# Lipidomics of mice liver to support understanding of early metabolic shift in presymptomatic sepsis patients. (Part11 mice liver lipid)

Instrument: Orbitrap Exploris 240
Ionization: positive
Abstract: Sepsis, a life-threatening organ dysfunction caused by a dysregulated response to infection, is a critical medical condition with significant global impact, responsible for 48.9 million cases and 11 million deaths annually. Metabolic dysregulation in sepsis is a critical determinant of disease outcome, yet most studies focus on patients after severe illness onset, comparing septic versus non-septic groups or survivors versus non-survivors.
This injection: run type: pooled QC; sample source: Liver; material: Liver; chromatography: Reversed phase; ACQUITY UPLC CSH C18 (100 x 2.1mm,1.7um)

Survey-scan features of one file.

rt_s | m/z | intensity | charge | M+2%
53 | 299.078 | 7.1e5 | 1 | -
53 | 227.022 | 6.2e5 | - | -
53 | 567.364 | 5.9e5 | 1 | -
53 | 399.045 | 5.8e5 | 1 | 16
53 | 301.058 | 5.0e5 | - | -
53 | 248.059 | 5.0e5 | - | -
53 | 332.120 | 4.2e5 | 1 | -
53 | 207.032 | 3.5e5 | - | -
53 | 226.042 | 3.1e5 | - | -
54 | 266.150 | 9.1e5 | - | -
54 | 542.324 | 8.1e5 | 1 | -
54 | 210.087 | 6.6e5 | - | -
54 | 704.515 | 3.5e5 | 1 | -
54 | 660.489 | 4.1e5 | 1 | -
55 | 616.463 | 4.5e5 | 1 | 8
55 | 572.437 | 5.0e5 | 1 | -
55 | 428.389 | 3.3e5 | 1 | -
56 | 518.324 | 1.5e6 | 1 | -
56 | 528.411 | 5.6e5 | 1 | -
57 | 484.385 | 5.0e5 | 1 | -
59 | 590.322 | 1.5e6 | 1 | 10
59 | 510.168 | 7.5e5 | 1 | 24
59 | 652.292 | 7.3e5 | 1 | -
59 | 429.089 | 4.3e5 | 1 | 24
59 | 447.099 | 4.0e5 | - | -
59 | 718.531 | 3.9e5 | 1 | -
59 | 550.330 | 3.5e5 | - | -
59 | 468.309 | 3.4e5 | - | -
60 | 850.543 | 6.5e5 | 1 | 23
60 | 442.295 | 4.5e5 | 1 | -
61 | 674.505 | 4.9e5 | 1 | -
61 | 630.479 | 6.5e5 | 1 | -
61 | 548.275 | 6.3e5 | - | -
61 | 472.342 | 5.0e5 | - | -
61 | 564.240 | 4.7e5 | - | -
61 | 357.051 | 3.9e5 | - | -
61 | 300.145 | 3.4e5 | - | -
62 | 566.322 | 1.6e6 | 1 | -
62 | 430.404 | 1.2e6 | - | -
62 | 586.453 | 6.9e5 | 1 | -
62 | 628.292 | 4.6e5 | - | -
62 | 781.983 | 4.6e5 | - | -
62 | 582.296 | 4.0e5 | - | -
62 | 521.657 | 3.6e5 | 3 | -
62 | 371.240 | 3.3e5 | - | -
63 | 494.324 | 3.1e6 | 1 | -
63 | 275.201 | 7.6e5 | - | -
63 | 355.285 | 5.1e5 | - | -
63 | 446.400 | 3.7e5 | - | -
63 | 440.358 | 5.6e5 | - | -
63 | 558.296 | 3.3e5 | - | -
64 | 227.022 | 4.1e6 | - | -
64 | 248.059 | 4.0e6 | - | -
64 | 282.050 | 2.9e6 | - | -
64 | 207.032 | 2.7e6 | - | -
64 | 226.042 | 2.5e6 | - | -
64 | 542.322 | 2.2e6 | 1 | -
64 | 406.138 | 2.0e6 | 1 | -
64 | 448.186 | 1.7e6 | 1 | 32
64 | 283.047 | 1.6e6 | 1 | -
64 | 227.040 | 1.3e6 | - | -
64 | 322.078 | 1.2e6 | - | -
64 | 283.031 | 1.1e6 | - | -
64 | 203.086 | 9.9e5 | - | -
64 | 341.108 | 9.8e5 | - | -
64 | 393.107 | 9.8e5 | - | -
64 | 229.001 | 8.8e5 | - | -
64 | 604.292 | 7.5e5 | - | -
64 | 473.064 | 7.4e5 | - | -
64 | 228.022 | 7.1e5 | - | -
64 | 267.036 | 7.0e5 | - | -
64 | 250.038 | 6.8e5 | - | -
64 | 549.045 | 6.8e5 | 1 | -
64 | 542.426 | 6.6e5 | - | -
64 | 229.019 | 5.4e5 | - | -
64 | 249.058 | 4.4e5 | - | -
64 | 303.055 | 3.9e5 | - | -
64 | 413.073 | 3.7e5 | - | -
64 | 455.101 | 3.6e5 | - | -
65 | 570.355 | 1.8e6 | 1 | -
65 | 448.342 | 9.3e5 | - | -
65 | 498.400 | 7.4e5 | 1 | -
65 | 375.096 | 6.3e5 | - | -
65 | 396.332 | 6.1e5 | - | -
65 | 208.032 | 3.6e5 | - | -
65 | 420.154 | 1.2e6 | 1 | 29
65 | 524.275 | 4.5e5 | - | -
65 | 438.165 | 4.0e5 | - | -
65 | 361.274 | 3.6e5 | - | -
65 | 564.295 | 3.2e5 | - | -
66 | 454.374 | 6.7e5 | 1 | -
66 | 620.359 | 3.4e5 | - | -
67 | 478.293 | 3.3e6 | 1 | 5
67 | 424.342 | 1.8e6 | 1 | -
67 | 410.348 | 4.5e5 | - | -
69 | 482.324 | 4.9e5 | 1 | -
69 | 400.415 | 8.4e5 | 1 | -
69 | 431.068 | 5.5e5 | 1 | -
69 | 471.060 | 4.5e5 | 1 | 29
70 | 406.121 | 5.6e5 | 1 | 29
71 | 214.918 | 4.1e5 | - | -
73 | 282.279 | 1.7e6 | 1 | 4
73 | 300.290 | 1.1e6 | 1 | -
73 | 521.118 | 5.0e5 | 1 | 29
73 | 584.187 | 4.3e5 | 1 | 40
74 | 302.224 | 4.7e5 | 1 | -
74 | 282.905 | 3.6e5 | 1 | -
76 | 414.321 | 3.3e5 | 1 | -
77 | 284.331 | 6.9e5 | 1 | -
77 | 330.337 | 5.0e5 | 1 | -
78 | 370.295 | 5.7e5 | 1 | -
78 | 572.371 | 4.5e5 | 1 | -
79 | 400.342 | 6.0e5 | 1 | -
79 | 293.247 | 3.8e5 | 1 | -
80 | 442.368 | 6.1e5 | 1 | -
80 | 482.137 | 6.1e5 | 1 | 20
80 | 544.338 | 5.7e5 | 1 | -
80 | 510.168 | 4.2e5 | - | -
80 | 518.322 | 3.7e6 | 1 | -
80 | 634.291 | 1.9e6 | 1 | -
80 | 580.292 | 1.1e6 | 1 | -
80 | 534.296 | 8.3e5 | 1 | -
80 | 302.305 | 6.6e5 | 1 | -
80 | 606.295 | 5.9e5 | - | -
80 | 447.100 | 5.3e5 | 1 | -
80 | 1006.382 | 4.2e5 | - | -
80 | 317.248 | 4.2e5 | - | -
80 | 515.313 | 3.2e5 | - | -
81 | 388.394 | 4.8e5 | 1 | -
82 | 494.137 | 2.1e6 | - | -
82 | 309.242 | 7.1e5 | - | -
82 | 300.145 | 3.6e5 | - | -
82 | 449.079 | 2.9e6 | 1 | 21
82 | 431.068 | 2.0e6 | - | -
82 | 466.105 | 8.5e5 | - | -
82 | 415.037 | 4.0e5 | 1 | -
84 | 494.173 | 4.4e6 | 1 | 22
84 | 203.086 | 4.3e6 | - | -
84 | 375.095 | 3.3e6 | - | -
84 | 341.108 | 2.7e6 | - | -
84 | 250.038 | 1.5e6 | - | -
84 | 227.452 | 1.4e6 | - | -
84 | 552.196 | 8.6e5 | - | -
85 | 207.033 | 4.7e6 | - | -
85 | 282.051 | 4.7e6 | - | -
85 | 449.114 | 4.0e6 | 1 | -
85 | 283.048 | 3.6e6 | - | -
85 | 226.042 | 3.6e6 | - | -
85 | 462.147 | 2.9e6 | - | -
85 | 227.040 | 2.5e6 | - | -
85 | 241.074 | 2.2e6 | - | -
85 | 283.030 | 2.2e6 | - | -
85 | 322.077 | 2.1e6 | - | -
85 | 229.001 | 1.5e6 | - | -
85 | 548.301 | 1.4e6 | - | -
85 | 267.000 | 1.2e6 | - | -
85 | 285.009 | 1.2e6 | - | -
85 | 489.108 | 1.1e6 | - | -
85 | 506.173 | 9.1e5 | - | -
85 | 529.119 | 6.4e5 | - | -
86 | 604.363 | 3.7e6 | 1 | -
86 | 531.275 | 2.5e6 | - | -
86 | 227.448 | 1.1e6 | - | -
86 | 267.036 | 1.1e6 | - | -
86 | 623.064 | 1.1e6 | - | -
86 | 209.011 | 1.1e6 | - | -
86 | 507.169 | 6.9e5 | - | -
87 | 238.099 | 6.4e5 | - | -
88 | 487.352 | 4.3e5 | - | -
89 | 214.918 | 4.0e5 | - | -
89 | 502.290 | 3.2e5 | - | -
90 | 368.352 | 7.7e5 | - | -
90 | 568.155 | 1.9e6 | 1 | 37
91 | 540.124 | 4.7e6 | 1 | 34
91 | 505.087 | 1.9e6 | 1 | 27
91 | 561.053 | 7.6e5 | 1 | 33
91 | 545.079 | 6.6e5 | 1 | 37
91 | 548.371 | 5.4e5 | 1 | -
91 | 582.171 | 3.5e5 | 1 | -
92 | 412.379 | 3.9e5 | 1 | -
94 | 654.332 | 2.4e6 | 1 | 9
94 | 373.081 | 1.4e6 | 1 | 21
94 | 710.395 | 9.5e5 | 1 | 15
94 | 637.305 | 7.4e5 | 1 | -
94 | 682.363 | 6.9e5 | 1 | -
94 | 595.137 | 5.9e5 | 1 | -
96 | 510.356 | 1.1e6 | 1 | 6
96 | 282.905 | 3.7e5 | - | -
98 | 259.206 | 8.7e5 | 1 | -
98 | 613.147 | 3.7e5 | 1 | 40
99 | 658.205 | 4.3e5 | 1 | 43
102 | 523.097 | 2.5e6 | 1 | 31
102 | 505.087 | 2.4e6 | 1 | 31
102 | 540.124 | 2.2e6 | 1 | 32
102 | 429.089 | 6.6e5 | 1 | 28
102 | 561.053 | 5.0e5 | 1 | 33
103 | 568.155 | 1.4e6 | 1 | 31
103 | 630.174 | 5.3e5 | 1 | 42
103 | 650.439 | 4.3e5 | 1 | 10
103 | 545.079 | 3.3e5 | 1 | -
